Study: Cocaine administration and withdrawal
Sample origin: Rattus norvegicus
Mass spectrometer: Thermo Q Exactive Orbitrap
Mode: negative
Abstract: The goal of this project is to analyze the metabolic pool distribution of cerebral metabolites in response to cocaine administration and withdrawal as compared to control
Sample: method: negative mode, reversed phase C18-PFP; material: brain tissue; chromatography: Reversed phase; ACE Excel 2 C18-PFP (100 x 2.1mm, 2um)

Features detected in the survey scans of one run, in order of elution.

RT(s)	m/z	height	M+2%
362	732.7	1.3e4	-
362	385.0	1.1e4	-
362	938.9	1.1e4	-
362	954.2	1.0e4	-
362	453.5	9.3e3	-
362	498.6	7.7e3	-
362	429.4	7.4e3	-
362	540.9	6.4e3	-
362	203.1	6.2e3	-
362	443.4	5.8e3	-
362	897.8	2.5e4	-
362	789.6	2.2e4	-
362	945.1	1.8e4	-
362	254.4	1.7e4	-
362	608.7	1.7e4	-
362	981.5	1.7e4	-
362	850.5	1.5e4	-
362	852.7	1.3e4	-
362	841.6	1.3e4	-
362	934.2	1.1e4	-
362	971.3	1.1e4	-
362	764.7	9.8e3	-
362	963.8	9.3e3	-
362	828.4	8.5e3	-
362	839.1	7.8e3	-
362	996.3	7.5e3	-
362	974.0	6.4e3	-
362	893.8	5.9e3	-
363	807.5	3.5e4	-
363	742.6	3.4e4	-
363	898.6	2.3e4	-
363	184.1	2.1e4	-
363	804.5	1.5e4	-
363	896.3	1.4e4	-
363	917.2	1.4e4	-
363	428.8	1.3e4	-
363	870.6	1.2e4	-
363	909.8	1.1e4	-
363	798.4	9.4e3	-
363	827.9	9.4e3	-
363	989.8	8.9e3	-
363	881.5	8.8e3	-
363	781.8	3.2e4	-
363	899.1	1.7e4	-
363	826.0	1.5e4	-
363	968.7	8.9e3	-
363	865.6	6.4e3	-
364	782.6	2.6e4	-
364	904.9	1.9e4	-
364	872.9	1.7e4	-
364	671.7	1.5e4	-
364	229.0	1.2e4	-
364	607.0	1.1e4	-
364	651.5	9.9e3	-
364	934.5	8.9e3	-
364	364.4	7.6e3	-
364	726.6	6.4e3	-
364	916.2	1.4e4	-
364	685.9	1.3e4	-
364	880.4	8.1e3	-
364	669.7	7.5e3	-
364	724.6	7.5e3	-
364	643.6	7.1e3	-
364	802.7	7.0e3	-
364	909.0	6.5e3	-
365	901.4	3.4e4	-
365	835.4	3.1e4	-
365	301.3	2.5e4	-
365	898.1	2.5e4	-
365	808.5	2.2e4	-
365	632.1	2.0e4	-
365	284.3	1.9e4	-
365	954.0	1.7e4	-
365	507.5	1.5e4	-
365	914.3	1.5e4	-
365	931.3	1.5e4	-
365	684.2	1.4e4	-
365	818.3	1.4e4	-
365	964.3	1.1e4	-
365	851.5	1.1e4	-
365	856.0	1.0e4	-
365	506.5	9.8e3	-
365	927.4	8.6e3	-
365	991.4	7.3e3	-
365	941.0	6.6e3	-
365	700.6	6.1e3	-
365	605.9	6.1e3	-
365	735.6	5.8e3	-
365	402.8	3.9e4	-
365	761.7	1.7e4	-
365	896.7	1.6e4	-
365	960.1	1.4e4	-
365	404.4	1.4e4	-
365	278.3	1.4e4	-
365	953.1	1.3e4	-
365	966.5	1.2e4	-
365	911.8	1.1e4	-
365	816.1	1.0e4	-
365	213.1	1.0e4	-
365	842.4	9.8e3	-
365	806.4	9.0e3	-
365	328.4	8.3e3	-
365	829.3	7.1e3	-
365	582.4	6.3e3	-
365	122.9	6.1e3	-
365	649.7	2.3e4	-
365	946.7	1.7e4	-
365	527.4	1.5e4	-
365	343.3	1.3e4	-
365	912.5	1.2e4	-
365	621.0	1.1e4	-
365	846.5	1.1e4	-
365	298.4	1.0e4	-
365	868.5	9.5e3	-
365	629.5	9.3e3	-
365	754.6	8.8e3	-
365	528.4	8.6e3	-
365	340.6	8.3e3	-
365	722.8	6.9e3	-
365	696.5	6.5e3	-
365	372.4	6.0e3	-
366	682.8	2.9e4	-
366	980.7	2.0e4	-
366	657.6	1.9e4	-
366	928.2	1.8e4	-
366	783.5	1.3e4	-
366	684.7	1.2e4	-
366	699.5	1.1e4	-
366	609.3	9.5e3	-
366	847.9	8.7e3	-
366	933.6	8.6e3	-
366	994.3	8.0e3	-
366	251.0	8.0e3	-
366	854.6	7.5e3	-
366	523.6	7.0e3	-
366	840.3	6.0e3	-
366	477.5	5.8e3	-
366	533.6	3.4e4	16
366	351.3	2.2e4	-
366	710.6	1.7e4	-
366	944.1	1.5e4	-
366	879.5	1.4e4	-
366	961.1	1.2e4	-
366	694.6	1.1e4	-
366	825.2	9.7e3	-
366	603.4	9.1e3	-
366	952.6	9.0e3	-
366	950.3	8.8e3	-
366	998.8	7.6e3	-
366	627.5	7.1e3	-
366	357.0	7.0e3	-
366	611.4	6.8e3	-
367	834.4	2.9e4	-
367	267.4	2.5e4	-
367	730.6	1.3e4	-
367	714.6	1.1e4	-
367	880.8	1.0e4	-
367	941.9	9.7e3	-
367	845.4	9.5e3	-
367	908.2	9.0e3	-
367	341.2	7.3e3	-
367	843.5	7.1e3	-
367	949.4	7.1e3	-
367	690.9	7.0e3	-
367	814.6	6.3e3	-
367	654.4	2.3e4	-
367	740.6	1.7e4	-
367	972.6	1.5e4	-
367	728.6	1.3e4	-
367	988.0	1.2e4	-
367	924.0	1.2e4	-
367	857.2	1.1e4	-
367	946.2	1.1e4	-
367	816.6	1.0e4	-
367	941.6	9.6e3	-
367	841.0	7.1e3	-
367	601.6	7.1e3	-
367	815.5	6.9e3	-
367	700.0	6.5e3	-
367	993.0	6.2e3	-
367	265.1	6.0e3	-
367	960.8	6.0e3	-
368	926.6	3.9e4	-
368	671.1	2.9e4	-
368	883.6	1.3e4	-
368	373.3	1.3e4	-
368	763.7	1.3e4	-
368	811.6	1.3e4	-
368	872.6	1.2e4	-
368	734.4	1.2e4	-
368	920.0	1.0e4	-
368	705.7	9.4e3	-
368	923.1	8.2e3	-
368	606.7	7.1e3	-
368	407.1	6.2e3	-
368	221.0	5.7e3	-
368	901.4	2.2e4	-
368	793.4	1.9e4	-
368	396.9	1.5e4	-
368	924.3	1.4e4	-
368	762.7	1.4e4	-
368	882.7	1.1e4	-
368	729.7	1.1e4	-
368	844.4	1.1e4	-
368	922.7	1.0e4	-
368	970.2	1.0e4	-
368	272.8	8.7e3	-
368	922.0	8.1e3	-
368	827.2	8.0e3	-
368	817.1	7.7e3	-
368	870.6	7.1e3	-
368	713.5	6.4e3	-
368	694.9	6.1e3	-
368	669.4	5.8e3	-
369	978.5	3.5e4	-
369	670.7	3.0e4	-
369	824.4	1.6e4	-
369	988.7	1.5e4	-
369	774.7	1.3e4	-
369	781.8	1.2e4	-
369	997.0	1.1e4	-
369	607.9	1.0e4	-
369	698.4	8.9e3	-
369	798.0	8.4e3	-
369	721.9	7.0e3	-
369	989.4	2.4e4	-
369	980.7	1.7e4	-
369	990.1	1.7e4	-
369	806.5	1.5e4	-
369	703.8	1.1e4	-
369	992.1	9.1e3	-
369	228.6	8.4e3	-
369	993.5	7.0e3	-
369	707.6	6.8e3	-
369	855.7	6.7e3	-
369	815.0	6.6e3	-
369	938.2	2.2e4	-
369	956.3	2.0e4	-
369	836.4	1.9e4	-
369	805.4	1.6e4	-
369	927.7	1.6e4	-
369	809.7	1.5e4	-
369	945.6	1.4e4	-
369	871.5	1.2e4	-
369	799.3	1.2e4	-
369	857.7	1.2e4	-
369	644.8	1.1e4	-
369	741.6	1.1e4	-
369	942.2	9.5e3	-
369	824.7	9.2e3	-
369	964.2	9.1e3	-
369	910.1	8.3e3	-
369	913.0	8.2e3	-
369	362.4	8.1e3	-
369	987.2	8.1e3	-
369	839.9	7.9e3	-
369	823.5	6.3e3	-
369	828.6	6.0e3	-
369	738.7	5.8e3	-
370	862.3	4.1e4	-
370	561.6	2.5e4	-
370	947.1	2.3e4	-
370	791.7	2.0e4	-
370	905.3	1.9e4	-
370	802.2	1.6e4	-
370	465.5	1.5e4	-
370	398.7	1.3e4	-
370	910.7	1.2e4	-
370	855.3	1.1e4	-
370	838.4	1.1e4	-
370	856.4	1.0e4	-
370	297.3	1.0e4	-
370	720.8	9.9e3	-
370	812.7	9.5e3	-
370	784.5	8.1e3	-
370	895.3	7.2e3	-
370	396.5	6.8e3	-
370	636.7	6.5e3	-
370	558.0	6.3e3	-
370	941.1	5.9e3	-
370	604.6	5.8e3	-
370	930.2	2.7e4	-
370	937.2	2.3e4	-
370	988.4	2.2e4	-
370	758.4	1.6e4	-
370	563.9	1.6e4	-
370	927.2	1.4e4	-
370	790.4	1.4e4	-
370	929.3	1.1e4	-
370	315.3	1.1e4	-
370	999.3	1.1e4	-
370	971.9	1.0e4	-
370	968.1	9.9e3	-
370	943.2	9.2e3	-
370	302.3	9.0e3	-
370	680.3	8.8e3	-
370	287.2	8.6e3	-
370	711.5	7.7e3	-
370	893.4	7.2e3	-
370	324.5	7.1e3	-
370	721.5	6.3e3	-
370	704.4	6.0e3	-
370	582.8	5.8e3	-
371	683.0	2.9e4	-
371	393.2	2.5e4	-
371	423.3	2.2e4	-
371	378.9	2.0e4	-
371	422.5	1.8e4	-
371	885.6	1.6e4	-
371	911.2	1.1e4	-
371	652.7	9.4e3	-
371	638.2	7.5e3	-
371	158.1	5.9e3	-
371	688.6	5.7e3	-
371	883.5	1.9e4	-
371	684.9	1.6e4	-
371	656.6	1.6e4	-
371	837.4	1.6e4	-
371	650.7	1.1e4	-
371	308.4	9.2e3	-
371	406.6	6.8e3	-
371	712.7	6.8e3	-
372	915.7	2.9e4	-
372	620.7	1.0e4	-
372	583.6	1.0e4	-
372	948.2	9.3e3	-
372	756.2	7.4e3	-
372	726.7	6.5e3	-
372	734.9	6.3e3	-
372	997.6	5.7e3	-
372	632.6	2.3e4	-
372	685.9	1.8e4	-
372	657.6	1.4e4	-
372	913.5	1.3e4	-
372	814.3	1.1e4	-
372	369.5	9.1e3	-
372	962.5	8.9e3	-
372	668.7	7.7e3	-
372	851.2	7.2e3	-
372	619.5	7.2e3	-
372	605.1	7.0e3	-
372	829.8	6.6e3	-
372	638.6	6.3e3	-
372	322.3	6.2e3	-
373	801.1	3.8e4	-
373	792.1	3.6e4	-
373	914.7	2.0e4	-
373	905.1	1.6e4	-
373	900.3	1.2e4	-
373	940.4	1.0e4	-
373	651.5	9.9e3	-
373	699.1	7.7e3	-
373	907.6	7.3e3	-
373	475.7	7.1e3	-
373	538.6	7.0e3	-
373	693.7	6.7e3	-
373	981.1	2.1e4	-
373	778.4	2.0e4	-
373	861.4	1.8e4	-
373	847.6	1.7e4	-
373	655.4	1.7e4	-
373	938.7	1.4e4	-
373	966.0	1.2e4	-
373	620.3	1.1e4	-
373	892.5	1.0e4	-
373	983.6	1.0e4	-
373	999.7	9.5e3	-
373	813.7	9.5e3	-
373	622.6	9.0e3	-
373	578.5	8.8e3	-
373	396.9	8.6e3	-
373	787.7	6.8e3	-
373	676.8	6.5e3	-
373	442.5	6.0e3	-
374	821.5	3.2e4	-
374	810.6	2.3e4	-
374	861.8	2.1e4	-
374	633.2	1.7e4	-
374	957.4	1.6e4	-
374	425.3	1.5e4	-
374	789.6	1.5e4	-
374	807.1	1.4e4	-
374	667.1	1.1e4	-
374	823.8	8.1e3	-
374	985.3	8.0e3	-
374	681.5	7.7e3	-
374	810.3	2.3e4	-
374	981.5	1.7e4	-
374	685.4	1.3e4	-
374	878.3	1.2e4	-
374	962.0	1.1e4	-
374	183.1	8.8e3	-
374	975.9	6.9e3	-
374	881.7	6.5e3	-
374	739.6	5.8e3	-
374	799.5	3.4e4	-
374	398.7	3.0e4	-
374	884.6	2.5e4	-
374	897.2	2.3e4	-
374	354.8	2.1e4	-
